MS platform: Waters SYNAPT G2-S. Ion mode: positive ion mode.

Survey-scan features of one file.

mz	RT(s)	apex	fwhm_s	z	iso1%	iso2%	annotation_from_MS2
141.070	354	2.5e3	17	-	-	-
389.229	354	2.3e3	20	-	-	-
128.062	354	2.3e3	54	-	-	-
183.117	354	2.2e3	20	-	-	-
197.133	354	2.1e3	20	-	-	-
288.217	357	5.0e4	17	-	-	-
330.227	357	3.8e4	17	-	-	-
477.172	357	1.3e4	17	-	-	-
374.253	357	1.3e4	17	-	-	-
469.203	357	1.1e4	17	1	22	-
372.237	357	1.0e4	17	-	-	-
165.091	357	9.4e3	20	-	-	-
463.157	357	7.4e3	24	1	24	-
247.133	357	4.6e3	17	-	-	-
180.102	357	4.3e3	24	-	-	-
431.187	357	4.1e3	22	-	-	-
229.123	357	4.1e3	17	-	-	-
509.273	357	3.2e3	24	-	-	-
151.076	357	2.3e3	20	-	-	-
201.127	357	2.1e3	22	-	-	-
400.269	362	1.6e4	17	-	-	-
435.198	362	1.3e4	17	-	-	-
455.224	362	8.2e3	25	-	-	-
407.163	362	7.5e3	25	-	-	-
201.164	362	5.0e3	20	-	-	-
411.199	362	4.3e3	20	-	-	-
451.192	362	3.3e3	25	-	-	-
217.158	362	2.5e3	20	-	-	-
427.157	362	2.4e3	32	-	-	-
467.188	362	2.2e3	37	-	-	-
219.174	362	2.1e3	17	-	-	-
310.201	366	4.9e5	17	1	16	-
308.185	366	2.7e5	17	-	-	-
347.221	366	2.3e4	20	1	24	-	C21H31O4+
455.188	366	1.9e4	17	-	-	-
249.112	366	1.8e4	17	-	-	-
251.127	366	1.3e4	29	1	13	-
329.211	366	1.2e4	20	-	-	-
247.094	366	1.1e4	17	-	-	-
147.081	366	6.4e3	17	-	-	-
189.091	366	6.3e3	20	-	-	-
349.237	366	6.1e3	36	-	-	-
273.109	366	5.7e3	25	-	-	-
207.102	366	5.5e3	17	-	-	-
332.184	366	4.1e3	25	-	-	-
161.096	366	3.6e3	17	-	-	-
377.195	366	3.1e3	37	-	-	-
221.153	366	2.5e3	53	-	-	-
121.065	366	2.4e3	17	-	-	-
551.280	366	2.3e3	41	-	-	-
446.325	366	2.2e3	29	-	-	-
119.086	366	2.1e3	79	-	-	-
239.164	366	2.0e3	25	-	-	-
300.216	370	1.3e6	12	1	15	-	C16H30NO4+
464.190	370	2.3e4	24	1	27	-
322.198	370	1.1e4	16	-	-	-
139.112	370	1.0e4	32	-	-	-
478.170	370	7.9e3	16	-	-	-
453.208	370	7.8e3	20	-	-	-
233.153	370	5.4e3	16	-	-	-
187.148	370	4.7e3	24	-	-	-
429.172	370	3.1e3	24	-	-	-
237.110	370	2.8e3	20	-	-	-
131.086	370	2.1e3	62	-	-	-
330.227	374	4.4e4	17	-	-	-
430.330	374	3.4e4	17	-	-	-
358.258	374	3.4e4	16	-	-	-
297.166	374	1.5e4	17	-	-	-
355.262	374	1.3e4	16	-	-	-
457.203	374	8.2e3	20	1	22	-
475.246	374	7.6e3	20	-	-	-
365.119	374	6.6e3	20	-	-	-
507.255	374	6.5e3	17	-	-	-
295.205	374	5.7e3	25	-	-	-
464.300	374	4.6e3	29	-	-	-
409.146	374	3.6e3	17	-	-	-
297.220	374	3.5e3	20	-	-	-
549.266	374	3.4e3	49	-	-	-
396.238	374	2.5e3	25	-	-	-
133.101	374	2.3e3	66	-	-	-
397.254	374	2.1e3	24	-	-	-
205.159	374	2.1e3	54	-	-	-
354.100	378	7.3e4	24	-	-	-
274.143	378	3.5e4	24	-	-	-
288.159	378	3.0e4	25	-	-	-
398.253	378	2.0e4	20	-	-	-
505.238	378	1.2e4	16	-	-	-
271.205	378	7.7e3	16	1	21	-
533.234	378	7.1e3	29	-	-	-
411.161	378	5.2e3	20	-	-	-
261.111	378	5.0e3	20	-	-	-
253.195	378	5.0e3	20	-	-	-
372.274	378	4.2e3	29	-	-	-
167.086	378	3.9e3	32	-	-	-
493.167	378	3.1e3	20	-	-	-
317.211	378	3.0e3	37	-	-	-
149.096	378	2.8e3	29	-	-	-
491.265	378	2.6e3	12	-	-	-
203.070	378	2.5e3	25	-	-	-
371.258	378	2.3e3	25	-	-	-
325.198	378	2.1e3	46	-	-	-
269.189	378	2.1e3	54	-	-	-
165.070	378	2.1e3	25	-	-	-
312.216	382	1.0e5	17	1	16	-
201.055	382	3.7e4	12	-	-	-
289.219	382	2.1e4	17	1	14	-
503.223	382	6.9e3	17	-	-	-
275.127	382	6.8e3	13	-	-	-
402.284	382	6.6e3	25	-	-	-
229.142	382	4.7e3	17	-	-	-
115.055	382	2.9e3	24	-	-	-
235.131	382	2.9e3	24	-	-	-
261.147	382	2.6e3	32	-	-	-
401.214	382	2.6e3	24	-	-	-
121.102	382	2.4e3	37	-	-	-
151.112	382	2.3e3	46	-	-	-
393.224	382	2.2e3	54	-	-	-
476.190	386	1.0e4	25	-	-	-
453.172	386	9.1e3	17	1	28	-
267.122	386	7.7e3	22	-	-	-
253.142	386	6.3e3	20	-	-	-
237.148	386	5.0e3	17	-	-	-
354.227	386	3.9e3	25	-	-	-
135.081	386	3.1e3	17	-	-	-
293.135	386	2.4e3	32	-	-	-
295.151	386	2.0e3	41	-	-	-
303.236	391	1.9e5	17	-	-	-
356.243	391	7.0e4	20	1	19	-
412.284	391	6.8e4	17	-	-	-
430.294	391	3.7e4	17	1	30	-
488.297	391	2.8e4	20	-	-	-
344.243	391	1.7e4	17	-	-	-
448.305	391	1.7e4	25	-	-	-
337.252	391	1.7e4	17	-	-	-
400.269	391	1.3e4	12	-	-	-
435.198	391	8.0e3	17	-	-	-
324.215	391	7.7e3	17	-	-	-
414.335	391	7.5e3	17	-	-	-
413.177	391	5.7e3	25	-	-	-
535.250	391	4.7e3	49	1	26	-
437.178	391	3.8e3	32	1	33	-
237.185	391	3.6e3	36	-	-	-
395.240	391	2.6e3	25	-	-	-
427.194	391	2.0e3	32	-	-	-
153.128	394	1.5e4	20	-	-	-
465.247	394	1.1e4	24	-	-	-
135.117	394	8.7e3	17	-	-	-
302.175	394	5.9e3	34	-	-	-
391.208	394	2.5e3	20	-	-	-
389.119	394	2.4e3	17	-	-	-
107.086	394	2.1e3	54	-	-	-
367.136	399	6.6e3	24	-	-	-
529.260	399	4.3e3	41	-	-	-
314.232	403	9.0e5	17	1	16	-
255.159	403	2.7e4	12	-	-	-
213.146	403	1.8e4	12	-	-	-
336.216	403	1.3e4	34	-	-	-
459.219	403	1.2e4	17	-	-	-
277.141	403	9.8e3	17	1	18	-
451.193	403	6.7e3	20	-	-	-
204.087	403	6.2e3	20	-	-	-
299.197	403	5.5e3	20	-	-	-
326.232	403	5.0e3	16	-	-	-
138.055	403	4.7e3	12	-	-	-
151.076	403	4.4e3	17	-	-	-
191.106	403	3.8e3	29	-	-	-
342.173	403	3.1e3	25	-	-	-
481.203	403	2.4e3	29	-	-	-
147.117	403	2.4e3	42	-	-	-
539.280	403	2.3e3	32	-	-	-
189.164	403	2.0e3	37	-	-	-
358.259	406	1.7e5	12	1	19	-
338.232	406	6.0e4	16	-	-	-
533.270	406	1.6e4	20	-	-	-
299.237	406	5.8e3	29	-	-	-
391.136	406	5.8e3	16	-	-	-
321.168	406	5.2e3	25	-	-	-
380.242	406	4.3e3	17	-	-	-
199.021	406	3.5e3	46	-	-	-
553.260	406	3.3e3	41	-	-	-
235.169	406	2.0e3	20	-	-	-
521.271	411	2.7e4	17	-	-	-
386.290	411	2.7e4	17	-	-	-
485.235	411	1.5e4	20	-	-	-
369.151	411	1.1e4	20	-	-	-
357.278	411	1.1e4	17	-	-	-
269.226	411	1.0e4	17	-	-	-
591.313	411	7.9e3	17	-	-	-
535.286	411	6.9e3	17	-	-	-
651.370	411	6.7e3	24	-	-	-
439.193	411	5.9e3	37	1	21	-
257.227	411	5.6e3	17	-	-	-
541.297	411	4.2e3	17	-	-	-
257.156	411	3.6e3	20	-	-	-
301.179	411	2.9e3	20	-	-	-
349.198	411	2.6e3	24	-	-	-
279.157	411	2.6e3	71	-	-	-
465.208	411	2.4e3	20	-	-	-
309.204	411	2.4e3	12	-	-	-
323.183	411	2.2e3	58	-	-	-
